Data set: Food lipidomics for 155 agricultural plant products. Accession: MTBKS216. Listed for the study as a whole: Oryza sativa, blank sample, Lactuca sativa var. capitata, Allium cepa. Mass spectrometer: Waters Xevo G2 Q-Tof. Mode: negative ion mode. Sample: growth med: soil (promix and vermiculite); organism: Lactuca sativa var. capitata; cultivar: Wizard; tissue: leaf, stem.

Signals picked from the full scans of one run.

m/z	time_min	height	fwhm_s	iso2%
691.433	8.79	3.3e2	5	-
195.811	8.79	3.1e2	2	-
975.814	8.79	2.7e2	3	-
937.536	8.79	3.4e2	7	-
670.474	8.79	2.4e2	2	-
793.436	8.80	1.7e2	2	-
938.529	8.80	3.8e2	4	-
697.479	8.80	4.1e2	5	-
107.025	8.80	2.2e2	3	-
124.052	8.80	2.2e2	2	-
127.048	8.80	1.7e2	5	-
142.885	8.80	1.7e2	3	-
619.633	8.81	2.7e2	3	-
106.042	8.81	2.6e2	2	-
815.412	8.81	1.9e2	2	-
756.447	8.81	3.0e2	2	-
753.436	8.81	1.9e2	2	-
592.612	8.82	2.8e2	2	-
694.456	8.82	4.6e2	14	-
698.484	8.82	2.4e2	2	-
219.847	8.82	2.0e2	2	-
199.806	8.83	2.1e2	1	-
734.465	8.83	2.0e2	1	-
1039.802	8.83	1.7e2	3	-
591.604	8.84	5.7e2	2	-
670.458	8.84	2.5e2	4	-
692.441	8.84	2.5e2	2	-
769.423	8.84	2.4e2	3	-
696.477	8.85	3.6e2	3	-
1049.845	8.85	3.3e2	4	-
110.036	8.85	1.7e2	4	-
669.446	8.85	4.8e2	5	-
144.881	8.85	3.5e2	2	-
939.525	8.86	2.4e2	5	-
146.967	8.86	1.8e2	2	-
672.473	8.87	6.3e2	6	-
673.489	8.87	2.9e2	2	-
699.500	8.87	2.5e2	2	-
293.178	8.87	1.9e2	2	-
591.620	8.88	2.2e2	2	-
134.037	8.88	2.0e2	3	-
195.811	8.89	1.7e2	2	-
322.717	8.89	2.4e2	4	-
197.811	8.90	3.4e2	2	-
691.431	8.90	2.3e2	2	-
219.848	8.90	1.6e2	2	-
106.041	8.90	1.9e2	1	-
199.807	8.90	2.1e2	2	-
127.055	8.92	2.6e2	1	-
195.815	8.92	2.4e2	4	-
136.047	8.92	1.9e2	1	-
692.432	8.92	1.6e2	2	-
756.443	8.92	3.7e2	2	-
148.052	8.92	2.7e2	1	-
142.884	8.92	2.2e2	2	-
758.482	8.92	2.2e2	2	-
124.051	8.92	1.6e2	3	-
106.040	8.93	2.8e2	1	-
146.966	8.93	2.5e2	1	-
696.466	8.95	6.5e2	6	-
669.455	8.95	6.4e2	5	-
157.931	8.95	2.0e2	2	-
819.554	8.95	1.8e2	1	-
793.427	8.95	2.6e2	2	-
951.524	8.95	1.6e2	3	-
142.882	8.96	2.6e2	1	-
123.058	8.96	1.6e2	2	-
127.051	8.97	2.1e2	3	-
729.426	8.97	3.0e2	2	-
697.486	8.98	3.3e2	2	-
692.438	8.98	2.2e2	2	-
146.965	8.98	2.1e2	1	-
124.052	8.98	1.9e2	2	-
107.027	8.98	1.7e2	2	-
137.026	8.98	1.6e2	3	-
734.461	8.99	2.0e2	4	-
320.719	8.99	2.1e2	1	-
123.054	9.00	2.0e2	1	-
197.809	9.00	3.6e2	2	-
791.401	9.00	1.9e2	1	-
696.470	9.00	5.1e2	1	-
780.445	9.00	2.4e2	2	-
195.812	9.01	3.7e2	2	-
139.005	9.01	1.7e2	2	-
670.452	9.01	2.3e2	4	-
137.034	9.02	2.6e2	2	-
937.529	9.02	3.4e2	3	-
691.429	9.02	3.2e2	5	-
123.057	9.03	1.7e2	2	-
697.479	9.03	3.1e2	2	-
756.463	9.03	2.7e2	2	-
769.419	9.04	3.3e2	2	-
106.042	9.04	1.8e2	2	-
322.716	9.05	2.9e2	2	-
793.422	9.05	1.8e2	5	-
951.501	9.05	2.8e2	1	-
124.053	9.05	2.2e2	3	-
696.473	9.06	5.9e2	3	-
734.460	9.06	2.1e2	3	-
485.282	9.06	1.6e2	5	-
938.520	9.07	2.5e2	3	-
937.532	9.08	4.3e2	5	-
698.486	9.08	1.8e2	2	-
137.031	9.08	2.8e2	2	-
293.176	9.08	2.2e2	1	-
320.718	9.09	3.9e2	2	-
758.461	9.09	3.0e2	1	-
144.881	9.10	5.4e2	3	-
124.050	9.10	2.8e2	1	-
952.513	9.10	2.2e2	3	-
113.003	9.11	2.4e2	1	-
106.042	9.11	3.1e2	2	-
127.053	9.11	2.5e2	1	-
755.428	9.11	2.4e2	2	-
672.473	9.11	6.3e2	5	-
696.462	9.11	6.1e2	5	-
320.718	9.12	2.2e2	3	-
134.035	9.12	1.7e2	3	-
734.450	9.12	1.5e2	3	-
669.451	9.13	6.7e2	2	-
753.415	9.13	2.4e2	2	-
843.594	9.13	1.7e2	1	-
1188.963	9.14	2.6e2	1	-
974.791	9.14	1.9e2	1	-
142.884	9.14	2.5e2	7	-
697.484	9.14	3.8e2	4	-
123.055	9.15	2.6e2	2	-
729.420	9.15	1.9e2	1	-
696.471	9.15	6.6e2	3	-
975.799	9.15	4.7e2	2	-
322.712	9.15	2.8e2	2	-
938.548	9.16	3.7e2	3	-
694.454	9.17	4.4e2	5	-
107.026	9.17	1.7e2	2	-
219.851	9.17	1.7e2	2	-
322.717	9.17	2.3e2	1	-
793.428	9.18	3.6e2	3	-
791.412	9.18	2.5e2	1	-
197.810	9.18	3.5e2	4	-
672.463	9.19	6.0e2	2	-
866.700	9.19	3.5e2	2	-
673.475	9.19	3.1e2	3	-
124.053	9.19	2.6e2	3	-
692.433	9.19	2.4e2	3	-
734.459	9.19	2.0e2	1	-
142.881	9.19	3.0e2	3	-
729.432	9.19	2.9e2	1	-
792.420	9.19	1.6e2	2	-
769.429	9.20	3.1e2	3	-
144.881	9.20	2.9e2	1	-
137.009	9.20	1.9e2	2	-
106.040	9.21	3.2e2	2	-
146.967	9.21	2.2e2	4	-
485.277	9.21	2.1e2	3	-
124.056	9.21	1.8e2	2	-
976.808	9.22	4.8e2	5	-
669.454	9.23	5.8e2	2	-
697.472	9.23	3.6e2	2	-
865.685	9.23	2.3e2	1	-
144.881	9.24	4.1e2	2	-
136.054	9.24	1.8e2	4	-
813.384	9.24	2.1e2	1	-
485.287	9.24	2.1e2	1	-
830.713	9.25	4.1e2	3	-
669.442	9.25	5.6e2	2	-
694.450	9.25	5.2e2	6	-
195.811	9.25	3.6e2	4	-
793.432	9.26	3.3e2	2	-
672.471	9.27	6.8e2	7	-
219.845	9.27	2.3e2	2	-
734.453	9.27	2.0e2	3	-
320.712	9.28	3.5e2	2	-
646.663	9.28	2.1e2	2	-
792.402	9.28	1.6e2	1	-
674.474	9.28	2.8e2	1	-
977.830	9.28	2.1e2	1	-
694.461	9.29	3.2e2	2	-
673.468	9.29	3.8e2	2	-
125.034	9.29	1.7e2	2	-
697.481	9.30	3.8e2	4	-
120.057	9.30	3.0e2	2	-
124.053	9.30	2.0e2	3	-
732.445	9.31	3.1e2	3	-
670.459	9.31	2.6e2	2	-
485.295	9.31	1.9e2	1	-
106.041	9.31	2.8e2	4	-
952.533	9.31	1.7e2	2	-
121.044	9.32	2.6e2	1	-
144.876	9.32	2.3e2	3	-
673.464	9.33	4.6e2	2	-
123.056	9.33	2.5e2	2	-
322.716	9.33	2.2e2	1	-
975.808	9.33	5.8e2	4	-
673.479	9.33	2.7e2	6	-
146.964	9.33	2.9e2	2	-
646.658	9.33	2.5e2	2	-
769.430	9.34	2.0e2	3	-
791.412	9.34	3.2e2	1	-
697.471	9.35	5.4e2	3	-
670.447	9.35	2.6e2	2	-
